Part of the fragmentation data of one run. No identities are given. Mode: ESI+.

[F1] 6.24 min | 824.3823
212.1014 21
229.1531 100
230.1552 13
274.0915 22
376.1505 13
440.2484 52
441.2523 13
473.1660 19
491.1754 60
492.1779 14
534.2178 22
562.2139 34
563.2170 13
647.3040 15

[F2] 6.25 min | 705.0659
209.0921 6
226.1544 23
229.1520 18
230.1127 14
244.1285 9
245.1124 100
246.1167 10
254.1519 14
308.1967 6
342.1800 15
455.2651 13
583.3235 26
584.3281 8
638.3500 8

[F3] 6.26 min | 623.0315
289.9402 7
331.9518 13
351.9604 8
393.9698 19
395.9627 7
413.9752 11
415.9704 16
455.9875 15
475.9905 24
477.9868 40
540.0053 96
541.0108 12
558.0153 31
623.0314 100

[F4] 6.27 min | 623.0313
244.1279 7
331.9545 8
351.9563 6
393.9711 19
413.9731 12
415.9727 14
455.9880 13
475.9922 20
477.9896 36
540.0057 86
541.0061 8
558.0186 29
559.0223 5
623.0323 100

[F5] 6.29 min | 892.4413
166.0883 19
183.1488 18
215.1391 29
222.1221 100
229.1518 28
230.1139 19
250.1183 55
284.1231 63
344.1882 18
369.2130 22
397.2086 49
496.2793 21
643.3256 74
644.3305 26

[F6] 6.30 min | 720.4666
140.1443 6
147.0762 5
169.1333 7
197.1272 5
229.1540 11
244.1280 100
245.1290 12
253.2273 28
254.2296 8
281.2220 51
282.2224 7
378.2738 12
440.2479 16
477.3464 14

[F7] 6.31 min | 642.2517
147.0740 10
167.0813 88
168.0836 6
185.0544 6
195.0767 100
196.0780 13
215.1375 9
229.1514 10
230.1106 8
245.0720 8
262.1033 19
353.1642 15
381.1530 14
496.1833 7

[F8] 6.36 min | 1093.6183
227.1010 7
344.1803 100
345.1844 26
376.1872 23
472.2478 9
583.3268 24
584.3289 9
638.3509 11
714.3443 13
848.4539 11
926.4986 34
927.4977 17
1032.6133 14
1033.6077 9

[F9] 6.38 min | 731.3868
169.1313 12
227.1012 17
229.1523 27
230.1121 10
245.1120 100
296.1965 11
342.1809 11
344.1785 11
409.2050 11
437.2005 33
455.2623 11
536.2717 33
583.3229 37
635.3340 10

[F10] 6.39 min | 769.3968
170.0553 5
199.1078 6
212.1040 7
229.1540 100
230.1566 16
244.1272 9
245.1132 14
311.0869 5
329.0975 39
344.1831 5
414.1836 14
442.1787 42
443.1865 9
541.2493 6

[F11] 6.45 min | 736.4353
229.1543 4
244.1272 5
307.1249 16
406.1942 100
407.1971 23

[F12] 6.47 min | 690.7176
186.1201 9
215.1351 12
227.0677 9
229.1540 47
245.1137 100
246.1216 13
342.1819 13
406.1949 9
411.1822 11
440.2478 12
455.2640 12
583.3218 19
584.3259 11
638.3501 10

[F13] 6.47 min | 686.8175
183.1478 16
211.1431 13
212.1037 19
215.1374 15
229.1548 100
230.1556 24
244.1264 12
245.1141 29
353.2289 11
406.1956 12
440.2489 26
453.1629 17
534.2178 13
583.3289 14

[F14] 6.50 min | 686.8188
167.0829 14
183.1470 10
185.0905 11
186.1205 13
212.1042 13
215.1340 10
229.1528 100
230.1140 12
230.1536 11
244.1279 29
343.1918 10
440.2477 19
647.3096 11
661.3434 10

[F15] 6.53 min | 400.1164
126.0898 32
136.0769 8
153.9951 6
154.0844 13
168.1038 7
172.0064 48
172.0389 7
192.0836 16
193.0916 7
206.0566 9
207.0562 11
225.0681 100
226.0705 7
227.0667 8

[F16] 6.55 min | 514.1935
159.0900 5
167.0805 100
168.0829 9
181.0421 5
195.0759 41
196.0795 7
227.1172 21
228.1192 11
229.1537 7
231.1142 5
243.0981 7
245.1173 9
255.1128 7
256.1142 9

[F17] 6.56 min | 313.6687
107.0602 4
116.0689 11
132.0945 4
143.0800 4
156.1002 12
178.0586 10
182.0810 5
188.0461 4
206.0560 41
255.1210 5
259.1189 4
273.1346 100
274.1372 13
301.1282 18

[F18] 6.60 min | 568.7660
155.0795 15
169.0972 17
186.1232 100
187.1209 10
201.1221 37
214.1178 20
266.1484 10
284.1227 47
312.1537 26
330.1658 11
369.2132 19
397.2061 41
429.2298 8
496.2752 15

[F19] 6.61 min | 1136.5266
284.1230 33
397.2049 41
496.2781 39
610.3173 37
625.3203 16
709.3876 23
825.4371 48
826.4397 34
923.4138 100
924.4155 52
925.4153 15
1038.5419 26
1039.5461 21
1136.5229 100

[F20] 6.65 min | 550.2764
155.0808 12
183.1466 15
211.1429 7
213.0855 10
229.1548 18
230.1132 100
231.1163 12
240.1659 8
244.1275 10
252.1366 13
337.2202 36
338.2262 8
359.1597 20
365.2181 18

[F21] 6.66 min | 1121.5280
229.1544 7
230.1110 12
244.1237 6
245.1126 8
337.2182 6
344.1853 7
365.2162 19
583.3209 8
594.3264 15
595.3316 15
596.3212 6
1104.4941 8
1105.5016 8
1121.5321 100

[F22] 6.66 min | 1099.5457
230.1129 24
244.1282 8
245.1163 13
337.2219 49
338.2245 7
344.1806 14
345.1772 7
359.1617 12
365.2157 46
366.2194 16
440.2419 9
506.2135 8
594.3250 100
595.3214 23

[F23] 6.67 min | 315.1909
130.0640 8
153.0440 7
154.1593 46
155.1635 8
156.0993 40
178.0577 13
185.0681 12
186.0669 7
200.1640 100
201.1567 8
206.0562 27
213.0703 7
268.1511 7
273.1372 13

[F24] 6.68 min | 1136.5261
284.1240 27
397.2095 43
496.2764 34
610.3216 29
625.3229 16
709.3859 25
710.3937 14
825.4388 59
826.4441 28
923.4131 100
924.4141 47
1038.5457 26
1039.5499 16
1136.5245 99

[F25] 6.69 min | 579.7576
127.0829 7
141.0983 8
169.0970 11
186.1232 100
187.1237 13
201.1218 9
208.1046 6
214.1181 31
284.1210 24
312.1516 6
369.2147 10
397.2088 16
468.2771 7
496.2746 9

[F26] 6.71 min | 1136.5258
284.1241 14
397.2072 33
496.2756 24
610.3219 21
625.3192 10
709.3876 24
825.4357 42
826.4441 19
923.4151 92
924.4174 42
925.4181 15
1038.5499 24
1039.5520 13
1136.5258 100

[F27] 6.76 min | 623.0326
289.9421 8
331.9535 13
351.9565 12
393.9690 23
413.9753 14
415.9718 16
455.9887 21
457.9810 7
475.9946 21
477.9889 37
540.0071 100
541.0054 12
558.0177 40
623.0329 97

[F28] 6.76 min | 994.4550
233.1277 30
261.1212 91
262.1291 12
279.1335 17
359.1159 21
376.1861 100
377.1888 26
489.2659 22
506.1892 28
591.2772 30
619.2715 68
620.2712 28
879.3896 23
994.4460 20

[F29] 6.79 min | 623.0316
289.9425 6
331.9533 7
351.9612 6
393.9691 25
413.9768 10
415.9721 13
455.9868 18
457.9817 6
475.9956 18
477.9882 40
540.0051 100
541.0080 10
558.0178 27
623.0331 93

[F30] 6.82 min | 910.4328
215.1382 2
229.1548 6
230.1113 2
244.1241 2
245.1121 3
344.1760 2
383.2334 4
384.2380 3
405.2135 5
428.2046 3
650.3354 2
797.3365 8
798.3449 3
910.4330 100

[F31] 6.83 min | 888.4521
155.0811 9
217.1321 4
229.1538 63
230.1125 4
230.1572 7
245.1272 4
286.1751 20
337.2258 5
359.1584 29
360.1640 11
365.2196 4
383.2270 100
384.2298 17
506.2208 7

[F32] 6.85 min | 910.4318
212.1037 4
215.1406 5
229.1533 7
230.1140 7
244.1295 7
245.1142 6
383.2254 7
405.2103 5
429.2160 4
649.3313 7
680.2847 3
797.3486 12
798.3540 4
910.4370 100

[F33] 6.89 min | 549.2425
101.0723 9
129.0648 14
195.0747 12
229.1537 100
230.1593 23
241.0792 30
244.0891 18
258.1088 10
355.1240 10
369.1389 19
372.1525 11
373.1459 10
484.1615 9
501.1920 15

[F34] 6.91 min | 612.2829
133.0850 16
141.0994 21
169.0982 22
186.1221 84
214.1166 23
227.0815 26
229.1554 21
244.1293 24
266.1446 16
280.1433 100
281.1435 25
284.1209 36
308.1353 47
397.2075 34

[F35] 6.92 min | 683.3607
133.0612 3
213.0861 11
230.1129 100
231.1159 11
355.1864 10
356.1895 4

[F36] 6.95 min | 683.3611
213.0858 11
230.1131 100
231.1157 11
327.1902 4
355.1844 10

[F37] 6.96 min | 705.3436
229.1528 7
230.1112 10
349.1681 6
350.2039 7
375.2352 8
447.2220 7
464.2488 19
465.2527 10
591.3021 16
616.3367 23
617.3363 6
688.3146 32
689.3147 15
705.3456 100

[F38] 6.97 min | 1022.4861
230.1109 19
245.1140 41
284.1263 19
383.1912 20
397.2097 29
468.2787 28
496.2755 65
497.2914 16
595.3401 25
793.4000 18
827.4375 17
924.5067 41
925.5052 29
1022.4883 100

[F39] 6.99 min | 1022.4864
201.1228 9
245.1144 15
284.1239 21
383.1898 11
397.2101 12
468.2823 21
496.2716 43
497.2741 14
595.3439 34
724.3846 17
793.4097 9
924.5032 33
925.5061 18
1022.4854 100

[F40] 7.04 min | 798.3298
230.1145 5
244.1310 4
290.1493 4
362.1376 4
372.1555 6
441.1700 6
459.1845 61
460.1887 22
528.2098 4
556.2114 5
574.2159 9
575.2086 5
711.2935 5
798.3297 100

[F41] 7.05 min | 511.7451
155.0749 13
201.1241 27
229.1570 11
245.1116 14
266.1488 14
268.1505 100
284.1217 45
300.1532 17
312.1565 21
330.1636 13
369.2095 15
383.1917 16
397.2123 38
496.2748 15

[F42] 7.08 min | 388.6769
136.0750 60
137.0785 7
141.0647 8
159.0771 17
185.0928 11
197.1284 71
198.1287 9
203.1014 100
204.1047 8
225.1219 23
294.1408 8
340.1501 11
366.1651 9
383.1907 8

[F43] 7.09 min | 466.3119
147.1147 32
159.1156 52
161.1329 35
163.1498 27
173.1329 23
199.1480 26
213.1624 26
319.2406 65
337.2503 100
338.2523 38
355.2610 51
412.2855 54
413.2892 28
430.2957 45

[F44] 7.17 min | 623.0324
289.9412 6
331.9545 13
351.9626 7
393.9706 22
413.9768 12
415.9709 13
455.9861 21
457.9804 6
475.9955 22
477.9886 37
540.0068 90
541.0077 7
558.0157 36
623.0330 100

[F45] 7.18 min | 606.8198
133.0858 13
136.0741 42
183.1492 22
213.0847 19
229.1568 17
230.1130 100
244.1283 19
245.1259 12
251.0985 18
280.1419 13
337.2278 23
338.2242 15
365.2167 24
605.1683 12

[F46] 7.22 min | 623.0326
228.1351 7
331.9519 13
351.9583 8
393.9705 19
413.9760 11
415.9703 14
455.9864 19
457.9822 7
475.9907 20
477.9874 39
540.0062 89
541.0045 11
558.0142 30
623.0320 100

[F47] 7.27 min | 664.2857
116.0668 4
136.0740 34
137.0790 6
170.0576 5
183.1504 4
203.1021 100
204.1020 8
205.1118 4
229.1529 10
230.1136 13
244.1248 8
245.1199 9
528.2691 5
622.0310 44

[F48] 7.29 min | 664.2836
120.0741 6
130.0643 6
136.0764 61
155.0791 6
170.0626 7
201.1270 6
203.1015 100
204.1059 17
229.1578 8
230.0970 6
540.0018 7
622.0266 52
623.0272 10
662.3456 5

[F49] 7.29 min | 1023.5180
229.1561 7
230.1109 4
245.1142 7
274.0910 4
331.1660 4
383.2316 6
384.2288 3
397.2045 4
496.2880 5
628.3698 4
827.4261 4
828.4358 4
924.5200 5
1023.5155 100

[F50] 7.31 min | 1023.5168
189.0834 6
197.1270 6
211.1459 6
244.1294 6
245.1093 8
284.1238 9
383.2264 9
384.2270 5
496.2811 7
528.2623 5
827.4293 5
910.4263 6
1019.5183 7
1023.5140 100

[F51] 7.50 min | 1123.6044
227.1033 18
295.1636 61
344.1798 77
392.2142 56
393.2182 21
455.2645 20
472.2419 31
511.2866 28
539.2874 100
540.2882 33
583.3211 42
652.3693 89
653.3740 28
780.4252 29

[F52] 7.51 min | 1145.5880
227.0976 5
229.1477 6
244.1297 5
322.1569 5
344.1871 8
345.1767 5
360.1864 6
428.2220 7
440.2577 5
528.2836 13
539.2762 7
652.3699 6
781.4551 5
1145.5928 100

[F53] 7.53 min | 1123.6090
295.1658 43
314.1905 21
344.1816 84
392.2181 57
454.2305 17
472.2488 22
473.2340 20
511.2951 28
539.2831 100
540.2881 38
583.3206 54
652.3690 77
653.3697 35
780.4327 31

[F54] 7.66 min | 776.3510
136.0744 27
159.0755 12
197.1311 13
203.1025 100
204.1069 15
225.1224 22
229.1523 24
244.1247 9
340.1548 17
366.1668 8
383.1946 18
411.1870 64
412.1905 13
574.2574 8

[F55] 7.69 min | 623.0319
269.9394 8
289.9431 10
331.9514 13
351.9564 8
393.9689 24
413.9759 14
415.9725 13
455.9851 17
475.9933 22
477.9884 38
540.0052 100
541.0081 9
558.0134 34
623.0315 99

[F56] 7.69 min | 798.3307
173.0954 6
229.1497 9
230.1119 6
244.1269 7
372.1534 10
441.1725 8
459.1838 27
460.1803 6
488.2775 7
528.2686 6
556.2097 9
574.2172 16
575.2216 14
798.3264 100

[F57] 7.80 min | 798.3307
229.1580 6
245.1144 3
441.1773 6
459.1858 33
460.1915 9
487.1795 4
528.2070 3
528.2748 4
556.2072 4
557.1892 3
574.2141 19
575.2219 4
711.2958 5
798.3311 100

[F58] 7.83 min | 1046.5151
173.0894 7
199.0779 6
244.1343 10
245.1151 28
310.2206 6
326.2074 6
500.0687 7
528.2642 10
530.2459 13
564.1968 6
568.2618 10
625.2844 6
798.3370 10
1046.5229 100

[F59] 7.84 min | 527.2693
102.0518 25
155.0768 49
164.0997 19
171.0505 26
203.0953 26
205.0749 31
206.0824 21
209.1689 19
244.1259 17
245.1219 17
270.1421 17
302.1317 100
323.2012 22
331.0594 24

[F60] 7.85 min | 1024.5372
245.1127 60
295.1626 100
356.1440 20
373.1719 31
392.2151 65
455.2660 23
486.2627 21
511.2895 33
539.2847 99
540.2850 33
583.3271 40
584.3298 20
652.3707 72
780.4308 21

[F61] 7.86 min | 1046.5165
189.0625 4
197.1316 5
229.1515 8
245.0695 5
295.1560 5
424.2089 5
467.1973 4
488.2751 5
495.1690 4
528.2765 9
530.2574 6
717.2565 5
827.4155 4
1046.5157 100

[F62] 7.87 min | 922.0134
214.1202 9
217.1416 6
229.1529 15
256.0867 9
344.1852 11
413.1148 7
437.1604 16
438.1642 10
456.2498 7
528.2664 17
529.2613 9
530.2606 8
919.2895 7
922.0148 100

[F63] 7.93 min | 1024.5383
245.1127 61
295.1642 87
296.1688 19
314.1832 21
356.1469 20
373.1704 30
392.2171 73
455.2638 23
511.2936 40
539.2859 100
540.2864 41
583.3246 53
652.3720 66
780.4360 18

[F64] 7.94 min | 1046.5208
155.0694 3
244.1314 4
373.1754 2
392.2214 5
393.2268 3
455.2620 2
528.2684 6
530.2489 3
583.3267 2
653.2557 3
653.3694 4
917.4648 2
1033.5712 2
1046.5203 100

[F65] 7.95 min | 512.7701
116.0681 8
188.1491 7
217.1359 17
245.1137 100
246.1287 9
295.1667 34
339.1405 7
342.1786 11
355.1647 11
356.1507 7
358.2158 8
392.2191 13
455.2651 22
473.2921 8

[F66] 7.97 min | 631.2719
147.0757 7
183.0907 10
184.0744 22
229.0965 100
229.1538 5
230.0993 8
240.0966 4
241.0825 7
244.1277 6
258.1076 18
259.1124 7
276.1195 8
356.1560 6
485.2054 4

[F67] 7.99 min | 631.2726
147.0750 6
183.0894 10
184.0755 23
188.0709 6
211.1414 4
223.0698 4
229.0970 100
230.0988 12
241.0838 9
255.1522 6
258.1064 22
276.1179 8
293.1248 5
356.1619 4

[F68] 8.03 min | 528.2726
183.1435 4
188.1459 6
189.0739 6
195.1115 5
229.1537 6
257.1476 8
268.1392 4
269.0925 4
288.1162 8
324.1501 4
326.1258 4
328.1756 4
348.1321 4
528.2710 100

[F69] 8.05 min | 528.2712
143.1153 4
170.0580 4
172.1034 4
188.1414 3
199.1815 3
215.1357 3
229.1566 10
245.1262 4
256.0847 4
257.1520 10
258.1531 4
287.2195 3
302.1236 4
528.2682 100

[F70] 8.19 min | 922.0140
229.1534 11
230.1132 14
245.1096 10
335.1860 7
336.0695 6
357.1809 7
440.2214 6
450.1945 14
528.2248 6
528.2701 24
529.2631 12
530.2589 9
677.9614 7
922.0057 100

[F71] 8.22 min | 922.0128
120.0825 6
213.0873 6
229.1581 9
230.1180 10
244.1266 8
339.1425 5
360.1973 7
480.1769 5
515.1960 5
528.2758 17
578.3182 5
709.2628 6
789.9827 6
922.0171 100

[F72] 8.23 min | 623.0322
287.9462 8
331.9542 10
351.9582 11
393.9712 28
413.9768 19
415.9716 12
455.9878 21
457.9809 7
475.9904 25
477.9866 43
540.0058 100
541.0057 12
558.0156 33
623.0334 89

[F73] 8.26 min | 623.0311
289.9416 10
331.9524 14
351.9559 9
393.9691 23
413.9761 15
415.9696 16
455.9856 20
457.9785 10
475.9935 21
477.9867 46
540.0060 100
541.0048 12
558.0137 33
623.0313 85

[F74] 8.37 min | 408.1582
118.9718 3
146.0596 4
161.0319 3
169.0790 7
170.0598 100
171.0129 6
171.0636 15
190.1578 5
211.0908 3
215.0807 20
242.0831 3
257.1039 7
376.1416 3

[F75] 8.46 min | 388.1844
130.0664 14
146.0605 12
152.0745 7
156.0809 18
166.0372 6
183.0896 40
184.0752 100
184.1337 6
185.0748 14
198.0948 7
201.0679 7
211.0887 6
229.0966 40
230.1009 8

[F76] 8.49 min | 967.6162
229.1637 6
244.1369 9
253.1012 8
310.1526 5
341.2785 14
362.3134 5
466.2955 100
467.3022 20
468.2966 9
528.2765 22
529.2742 6
560.2432 6
624.3123 6
648.2941 6

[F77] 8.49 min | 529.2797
121.0654 15
158.0650 8
197.1297 11
229.1561 10
236.1408 11
237.0439 11
245.1810 8
299.1942 8
302.1913 8
328.1728 11
356.1518 9
400.1514 8
431.2576 11
529.2755 100

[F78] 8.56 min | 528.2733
145.0632 2
150.0532 3
172.0805 2
173.0892 3
209.0594 3
217.0651 2
253.1849 2
270.1076 3
295.0852 2
304.1305 2
316.0941 2
330.1379 2
414.1968 2
528.2736 100

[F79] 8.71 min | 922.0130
208.0680 5
239.0797 5
275.1102 5
302.1426 12
360.1935 5
369.2205 5
441.2608 6
488.2788 10
528.2703 27
529.2529 8
789.9822 6
918.3795 6
919.4608 5
922.0177 100

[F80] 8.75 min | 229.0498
120.0671 5
124.0894 5
130.0616 6
144.0764 5
148.0867 5
155.0583 6
168.0737 4
183.0920 100
184.0954 17
189.1107 4
212.0961 4
213.0765 5
227.0930 5

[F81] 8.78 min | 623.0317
125.9905 6
289.9416 9
331.9559 10
351.9596 8
393.9699 25
413.9751 20
415.9706 11
455.9874 19
475.9879 24
477.9896 37
540.0068 100
541.0071 13
558.0184 32
623.0316 78

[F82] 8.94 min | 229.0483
107.0626 7
115.0582 9
118.9618 5
141.1132 5
142.0668 11
145.0736 7
146.0826 7
148.0850 8
155.0563 6
168.0628 5
183.0908 100
184.0927 8
185.0815 7
185.1050 6

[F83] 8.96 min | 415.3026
107.0527 6
119.0869 18
121.0944 5
131.0064 5
145.0976 5
171.1109 5
182.0805 5
217.1237 6
253.1046 8
266.1986 6
345.1325 5
381.2791 10
415.2993 100

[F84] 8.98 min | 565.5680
136.0823 6
217.1323 8
245.1219 11
273.1896 7
281.2974 16
282.2778 100
283.2803 38
284.1750 7
299.3064 42
309.3242 18
310.3098 99
311.3154 19
327.3343 20
342.1783 14

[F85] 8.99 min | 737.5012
133.0851 5
148.0014 7
186.0901 5
188.0682 8
245.1066 5
245.1275 6
437.1899 8
488.2810 12
506.2943 7
528.2715 58
529.2800 16
530.2609 10
703.1954 5
737.5027 100

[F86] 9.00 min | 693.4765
173.0954 2
189.0627 3
211.1442 2
212.0907 2
229.1528 3
244.1338 3
259.1649 3
260.1877 2
339.0977 2
488.2791 5
489.2870 2
507.0788 2
676.3362 2
693.4742 100

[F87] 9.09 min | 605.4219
120.0813 1
228.1090 1
274.1359 1
280.1263 1
305.2538 1
434.2555 1
603.4031 1
605.4230 100

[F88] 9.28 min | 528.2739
105.0626 2
180.0734 2
213.0673 2
218.0806 2
218.1119 2
225.1409 2
229.1544 3
230.9837 2
278.0849 2
282.0698 2
284.1467 2
360.1115 2
485.1909 2
528.2729 100

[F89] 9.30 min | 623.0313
289.9404 7
331.9539 13
351.9593 10
393.9727 21
413.9770 18
415.9697 17
455.9861 18
457.9865 8
475.9946 25
477.9896 45
540.0054 100
541.0098 14
558.0163 38
623.0322 94

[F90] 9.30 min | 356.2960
119.0523 100
121.0454 33
133.0673 51
143.0859 44
147.0804 81
160.1290 42
169.1322 47
183.1375 49
197.1005 43
229.0586 40
242.1578 45
245.1552 33
294.2305 37
341.1871 40

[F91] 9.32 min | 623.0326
289.9440 9
331.9520 13
351.9571 10
393.9704 27
413.9753 14
415.9695 8
455.9872 22
457.9827 7
475.9938 25
477.9882 36
540.0052 98
541.0091 14
558.0179 32
623.0320 100

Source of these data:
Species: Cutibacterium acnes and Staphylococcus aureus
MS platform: maXis
Preparation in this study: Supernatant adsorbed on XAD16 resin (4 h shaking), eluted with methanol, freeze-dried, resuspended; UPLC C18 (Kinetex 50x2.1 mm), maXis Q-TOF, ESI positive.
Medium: BHI liquid medium
Strain: KPA171202 and JE2
Material: culture supernatant XAD16 extract
Setting: anaerobic culture
Treatment: coculture
Method: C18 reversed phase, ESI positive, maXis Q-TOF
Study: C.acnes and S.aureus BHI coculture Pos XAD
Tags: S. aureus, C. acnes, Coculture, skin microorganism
